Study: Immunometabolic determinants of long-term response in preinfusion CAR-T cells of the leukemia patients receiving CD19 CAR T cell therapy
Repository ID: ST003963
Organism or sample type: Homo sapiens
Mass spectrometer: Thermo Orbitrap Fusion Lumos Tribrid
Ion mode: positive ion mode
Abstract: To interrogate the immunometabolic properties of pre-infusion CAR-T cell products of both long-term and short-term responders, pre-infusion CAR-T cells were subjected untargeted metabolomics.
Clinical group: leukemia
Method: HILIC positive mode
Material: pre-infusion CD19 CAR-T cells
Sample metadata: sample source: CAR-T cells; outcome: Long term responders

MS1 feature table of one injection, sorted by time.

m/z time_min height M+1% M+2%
254.0179 0.43 2.3e5 - -
143.1179 0.43 1.9e5 - -
392.2283 0.43 1.3e5 - -
173.0921 0.43 1.3e5 - -
98.9841 0.43 1.2e5 - -
213.1485 0.43 1.1e5 - -
209.1171 0.43 1.1e5 - -
127.0753 0.43 1.0e5 - -
100.0631 0.44 8.7e5 - -
125.0840 0.44 6.1e5 - -
210.1602 0.46 1.2e5 - -
295.1415 0.46 1.1e5 - -
611.1846 0.46 1.1e5 - -
99.0682 0.47 2.6e5 - -
85.0781 0.47 2.4e5 - -
135.0916 0.48 1.5e5 - -
253.1194 0.48 1.4e5 - -
284.1618 0.48 1.3e5 - -
74.0977 0.49 4.0e5 - -
202.0887 0.49 1.3e5 - -
335.2944 0.49 1.1e5 - -
196.0040 0.49 1.1e5 - -
137.0821 0.51 9.0e5 - -
99.0745 0.51 7.9e5 - -
98.0741 0.51 2.7e5 - -
165.1021 0.51 1.1e5 - -
193.0064 0.52 2.2e5 - -
142.1226 0.53 1.3e5 - -
124.0815 0.54 4.6e5 - -
112.0631 0.54 2.2e5 - -
106.0777 0.54 1.6e5 - -
178.9863 0.55 2.5e5 - -
101.0790 0.56 1.4e5 - -
151.9753 0.56 1.1e5 - -
204.1382 0.56 1.1e5 - -
178.1340 0.57 1.8e5 - -
198.1237 0.57 1.1e5 - -
187.2250 0.58 3.0e5 - -
157.9746 0.58 1.8e5 - -
127.0753 0.58 1.3e5 - -
